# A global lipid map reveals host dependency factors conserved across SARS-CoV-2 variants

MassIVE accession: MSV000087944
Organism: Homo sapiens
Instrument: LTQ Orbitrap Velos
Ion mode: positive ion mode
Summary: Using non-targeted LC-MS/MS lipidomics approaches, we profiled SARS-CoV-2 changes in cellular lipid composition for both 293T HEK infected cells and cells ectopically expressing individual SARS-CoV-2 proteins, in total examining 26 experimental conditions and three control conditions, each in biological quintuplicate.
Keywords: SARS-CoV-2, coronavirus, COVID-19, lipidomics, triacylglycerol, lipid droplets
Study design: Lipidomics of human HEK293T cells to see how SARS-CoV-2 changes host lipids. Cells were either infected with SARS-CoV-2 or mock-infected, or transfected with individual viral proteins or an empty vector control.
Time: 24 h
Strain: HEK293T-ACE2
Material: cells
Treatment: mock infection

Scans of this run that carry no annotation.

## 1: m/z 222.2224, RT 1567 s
152.143 (10), 161.089 (4), 162.186 (45), 164.156 (11), 177.210 (7), 178.225 (7), 180.224 (28), 189.228 (5), 194.123 (13), 204.117 (100)

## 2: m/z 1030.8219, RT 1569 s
504.415 (13), 766.713 (26), 970.226 (17), 971.057 (21), 985.075 (14), 994.950 (19), 995.931 (14), 1011.995 (54), 1012.946 (100), 1013.956 (19)

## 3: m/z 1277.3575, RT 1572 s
281.017 (47), 341.054 (23), 355.039 (100), 356.138 (38), 357.055 (24), 429.016 (85), 430.023 (40), 431.110 (36), 503.252 (36), 504.134 (26)

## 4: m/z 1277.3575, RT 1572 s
280.991 (52), 282.052 (15), 341.030 (41), 342.094 (15), 355.013 (96), 356.034 (48), 429.046 (100), 430.109 (36), 503.140 (60), 504.111 (24)

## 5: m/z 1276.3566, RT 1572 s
149.045 (46), 221.086 (57), 225.043 (55), 239.096 (47), 281.052 (41), 299.063 (74), 355.071 (100), 359.030 (62), 415.038 (37), 429.092 (26)

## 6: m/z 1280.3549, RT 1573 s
280.976 (30), 355.031 (100), 356.095 (34), 357.127 (30), 429.115 (48), 430.099 (39), 431.089 (52), 503.116 (25), 504.157 (26), 505.103 (44)

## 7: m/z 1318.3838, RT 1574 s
1046.984 (20), 1162.668 (17), 1217.321 (16), 1268.979 (27), 1273.501 (22), 1283.254 (74), 1300.524 (31), 1301.256 (100), 1302.211 (38), 1303.247 (22)

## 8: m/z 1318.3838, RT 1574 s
918.710 (16), 996.865 (12), 1022.081 (11), 1232.310 (16), 1258.446 (19), 1266.890 (12), 1282.427 (24), 1290.120 (13), 1300.044 (100), 1301.272 (35)

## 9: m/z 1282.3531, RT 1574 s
281.042 (48), 283.010 (41), 357.111 (47), 358.138 (49), 429.095 (46), 431.170 (100), 504.149 (36), 505.224 (67), 1264.297 (34), 1265.567 (39)

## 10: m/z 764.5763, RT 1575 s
493.428 (100), 519.349 (30), 521.416 (49), 547.440 (26), 549.553 (26), 704.573 (18), 729.708 (19), 745.757 (53), 746.694 (87), 747.584 (37)

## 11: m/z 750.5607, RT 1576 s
663.540 (11), 687.541 (7), 689.617 (15), 690.588 (19), 704.547 (7), 714.684 (11), 715.629 (11), 731.637 (54), 732.664 (100), 733.639 (30)

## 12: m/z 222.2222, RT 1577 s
134.101 (10), 152.009 (8), 162.155 (11), 163.139 (12), 164.069 (11), 165.215 (8), 175.150 (9), 180.142 (28), 194.152 (10), 204.097 (100)

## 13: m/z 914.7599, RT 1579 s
184.044 (5), 853.179 (6), 854.039 (10), 854.891 (14), 868.874 (6), 878.047 (6), 878.843 (9), 895.878 (61), 896.867 (100), 897.867 (14)

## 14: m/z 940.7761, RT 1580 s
879.188 (6), 880.059 (10), 880.985 (14), 894.976 (8), 897.975 (7), 904.022 (9), 904.920 (12), 921.920 (72), 922.949 (100), 923.899 (8)

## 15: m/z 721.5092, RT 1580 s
184.022 (15), 643.503 (11), 661.375 (79), 665.168 (11), 675.663 (12), 684.874 (10), 685.681 (13), 702.628 (70), 703.598 (100), 704.560 (23)

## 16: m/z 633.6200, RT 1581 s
377.346 (12), 571.670 (5), 573.669 (11), 577.474 (7), 587.550 (6), 597.562 (10), 614.659 (10), 615.591 (100), 616.645 (9), 633.615 (21)

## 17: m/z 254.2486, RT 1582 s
100.129 (69), 137.135 (27), 155.134 (14), 179.083 (14), 196.072 (26), 208.167 (16), 218.198 (17), 219.195 (14), 236.169 (100), 237.170 (43)

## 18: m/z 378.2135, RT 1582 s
111.057 (5), 123.034 (9), 306.262 (6), 318.249 (13), 319.236 (7), 336.293 (6), 342.253 (8), 359.336 (8), 360.247 (100), 361.253 (19)

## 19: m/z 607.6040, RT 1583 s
495.356 (14), 547.539 (5), 551.245 (100), 589.473 (28)

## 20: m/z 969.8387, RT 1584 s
685.567 (100), 713.525 (4), 909.069 (6), 909.954 (11), 933.026 (5), 933.943 (7), 950.943 (33), 951.956 (51)

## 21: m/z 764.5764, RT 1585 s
493.369 (14), 495.392 (10), 521.548 (12), 701.674 (12), 704.583 (18), 728.603 (15), 729.629 (15), 745.607 (38), 746.633 (100), 747.710 (39)

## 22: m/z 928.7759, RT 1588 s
690.611 (9), 839.912 (6), 867.948 (13), 868.891 (13), 882.951 (6), 891.883 (9), 892.935 (12), 909.952 (88), 910.921 (100), 911.921 (20)

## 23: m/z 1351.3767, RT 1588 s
281.036 (32), 340.961 (46), 355.026 (84), 356.043 (41), 357.030 (25), 429.042 (100), 430.087 (48), 431.031 (33), 503.061 (38), 505.182 (16)

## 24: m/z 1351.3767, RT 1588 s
280.979 (28), 325.011 (15), 340.986 (46), 342.058 (18), 355.019 (100), 356.045 (43), 428.994 (95), 430.038 (46), 503.168 (32), 504.160 (19)

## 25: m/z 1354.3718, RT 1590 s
341.988 (47), 343.120 (45), 355.182 (100), 356.052 (53), 356.966 (53), 429.011 (63), 430.090 (64), 431.105 (75), 432.096 (40), 503.216 (38)

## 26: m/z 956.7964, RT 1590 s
691.606 (19), 868.069 (8), 894.112 (10), 894.911 (10), 895.900 (18), 896.964 (17), 920.047 (14), 937.945 (100), 938.907 (85), 939.871 (15)

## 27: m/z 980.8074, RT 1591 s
919.016 (7), 920.180 (8), 920.866 (21), 922.086 (8), 943.990 (6), 944.919 (12), 945.858 (8), 961.920 (72), 962.897 (100), 964.005 (14)

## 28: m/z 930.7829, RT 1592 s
797.865 (6), 828.906 (5), 868.931 (9), 870.144 (18), 871.062 (14), 895.099 (6), 911.247 (5), 911.957 (100), 912.810 (83), 913.882 (14)

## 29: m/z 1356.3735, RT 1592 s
357.114 (56), 358.086 (23), 359.332 (25), 429.036 (52), 430.793 (100), 433.131 (24), 507.150 (33), 1296.109 (25), 1319.467 (25), 1338.314 (36)

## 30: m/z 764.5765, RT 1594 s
523.527 (8), 634.591 (7), 701.640 (7), 703.761 (14), 704.701 (21), 728.646 (17), 729.656 (12), 745.847 (42), 746.710 (100), 747.727 (34)

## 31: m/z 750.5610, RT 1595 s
339.354 (39), 451.487 (53), 479.549 (11), 494.589 (14), 522.442 (17), 714.784 (15), 715.748 (99), 731.726 (37), 732.740 (100), 733.673 (71)

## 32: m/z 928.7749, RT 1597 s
664.545 (19), 850.926 (6), 868.064 (10), 868.833 (10), 882.912 (8), 891.890 (13), 892.809 (15), 910.050 (62), 910.995 (100), 912.001 (13)

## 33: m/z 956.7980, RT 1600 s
719.674 (7), 867.776 (7), 895.918 (11), 896.836 (12), 911.201 (8), 919.902 (13), 920.918 (12), 937.910 (100), 938.909 (93), 939.784 (16)

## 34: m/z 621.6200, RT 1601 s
155.047 (49), 169.086 (41), 225.243 (44), 239.146 (48), 281.347 (82), 297.295 (48), 309.301 (72), 347.419 (61), 381.455 (63), 603.565 (100)

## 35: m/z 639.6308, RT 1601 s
109.102 (100), 121.102 (68), 123.081 (63), 123.117 (46), 135.117 (84), 137.133 (65), 149.133 (64), 439.896 (47), 544.969 (47), 556.426 (56)

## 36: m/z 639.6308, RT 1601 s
576.087 (15), 577.577 (14), 579.392 (19), 581.435 (21), 583.008 (28), 593.570 (19), 603.489 (35), 604.520 (15), 621.537 (100), 622.424 (51)

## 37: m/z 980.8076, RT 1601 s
892.126 (6), 920.036 (13), 920.944 (11), 934.999 (6), 943.958 (8), 945.078 (11), 946.026 (5), 961.973 (77), 962.994 (100), 963.999 (15)

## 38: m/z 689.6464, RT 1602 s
237.121 (11), 265.220 (24), 425.437 (17), 453.449 (13), 615.749 (9), 629.699 (13), 653.735 (13), 670.694 (25), 671.624 (100), 672.632 (13)

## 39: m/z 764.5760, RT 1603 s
623.616 (7), 703.828 (6), 704.678 (20), 705.798 (6), 728.575 (11), 729.663 (20), 732.639 (6), 745.675 (38), 746.708 (100), 747.642 (20)

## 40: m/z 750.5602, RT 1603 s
662.547 (9), 663.570 (13), 687.721 (8), 689.642 (9), 690.585 (25), 714.709 (19), 715.724 (22), 731.631 (72), 732.639 (100), 733.617 (46)

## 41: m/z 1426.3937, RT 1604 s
324.981 (21), 340.947 (38), 354.981 (86), 356.058 (25), 357.035 (21), 428.985 (100), 430.026 (38), 431.058 (25), 503.083 (38), 504.037 (23)

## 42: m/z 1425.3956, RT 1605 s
340.948 (42), 342.064 (19), 355.109 (79), 356.094 (22), 369.120 (12), 415.051 (17), 429.057 (100), 430.018 (40), 503.042 (40), 504.002 (18)

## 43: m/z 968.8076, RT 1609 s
704.576 (6), 907.966 (14), 908.874 (14), 910.980 (7), 922.992 (8), 932.010 (8), 932.942 (11), 949.977 (81), 950.940 (100), 951.974 (16)

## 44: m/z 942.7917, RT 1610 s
881.904 (11), 882.961 (18), 885.015 (8), 895.985 (7), 896.883 (9), 905.854 (10), 906.890 (11), 923.948 (82), 924.888 (100), 925.858 (20)

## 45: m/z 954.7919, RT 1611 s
866.988 (5), 893.695 (15), 894.857 (16), 895.924 (7), 896.952 (6), 918.174 (7), 919.079 (12), 935.961 (89), 936.963 (100), 937.875 (15)

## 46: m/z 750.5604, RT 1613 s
662.855 (11), 663.611 (16), 687.594 (14), 689.584 (15), 690.622 (16), 714.760 (23), 715.709 (17), 731.647 (74), 732.656 (100), 733.638 (48)

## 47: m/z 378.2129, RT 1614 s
123.084 (7), 279.196 (6), 290.283 (6), 318.282 (12), 320.219 (7), 332.254 (11), 342.234 (5), 343.254 (7), 360.209 (100), 361.295 (20)

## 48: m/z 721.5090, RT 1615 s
184.095 (11), 591.403 (9), 660.817 (19), 661.489 (68), 665.396 (23), 675.619 (10), 685.584 (18), 702.624 (78), 703.607 (100), 704.550 (19)

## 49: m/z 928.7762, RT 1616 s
840.951 (4), 867.895 (8), 868.830 (9), 881.936 (4), 891.904 (8), 892.893 (10), 909.899 (68), 910.894 (100), 911.884 (9)

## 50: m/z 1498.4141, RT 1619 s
324.940 (11), 326.937 (8), 340.970 (37), 355.031 (71), 414.937 (12), 428.952 (100), 502.125 (6), 503.068 (43), 1464.376 (8), 1480.182 (10)

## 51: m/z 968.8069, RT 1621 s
827.838 (15), 907.937 (12), 908.953 (19), 910.896 (7), 922.001 (7), 932.032 (10), 933.061 (11), 949.958 (97), 950.943 (100), 951.886 (16)

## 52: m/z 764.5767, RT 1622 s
623.678 (9), 676.511 (9), 701.830 (9), 702.543 (7), 704.719 (12), 728.481 (13), 729.563 (25), 745.734 (41), 746.644 (100), 747.569 (38)

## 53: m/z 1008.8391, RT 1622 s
744.691 (7), 921.054 (8), 948.015 (10), 948.978 (22), 950.912 (8), 972.146 (12), 973.071 (14), 990.017 (87), 991.016 (100), 991.896 (15)

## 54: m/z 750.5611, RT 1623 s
662.988 (13), 663.685 (11), 687.840 (12), 690.643 (11), 693.003 (10), 714.750 (18), 715.687 (16), 731.682 (69), 732.699 (100), 733.620 (45)

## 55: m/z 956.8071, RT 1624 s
718.651 (7), 895.950 (11), 896.863 (16), 898.866 (7), 919.932 (8), 921.019 (15), 921.991 (6), 937.960 (77), 938.958 (100), 939.969 (11)

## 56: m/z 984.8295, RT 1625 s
504.508 (11), 718.589 (17), 719.635 (30), 923.997 (17), 924.927 (10), 947.941 (11), 949.021 (15), 966.005 (100), 966.985 (70), 967.994 (12)

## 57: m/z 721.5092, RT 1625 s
184.077 (14), 605.442 (9), 661.016 (38), 661.654 (57), 663.588 (9), 665.406 (15), 685.723 (22), 702.694 (86), 703.638 (100), 704.706 (20)

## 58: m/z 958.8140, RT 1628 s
719.557 (13), 870.027 (10), 897.775 (25), 898.665 (11), 921.410 (7), 923.027 (9), 924.925 (7), 939.912 (100), 940.920 (81), 941.860 (14)

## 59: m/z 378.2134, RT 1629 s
109.115 (6), 123.061 (7), 141.133 (7), 318.277 (15), 320.275 (6), 332.288 (9), 342.273 (5), 343.143 (11), 360.212 (100), 361.230 (15)

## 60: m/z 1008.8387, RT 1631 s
744.545 (9), 920.260 (7), 948.017 (13), 948.973 (30), 949.931 (9), 951.035 (10), 973.062 (15), 990.039 (93), 990.997 (100), 991.928 (26)
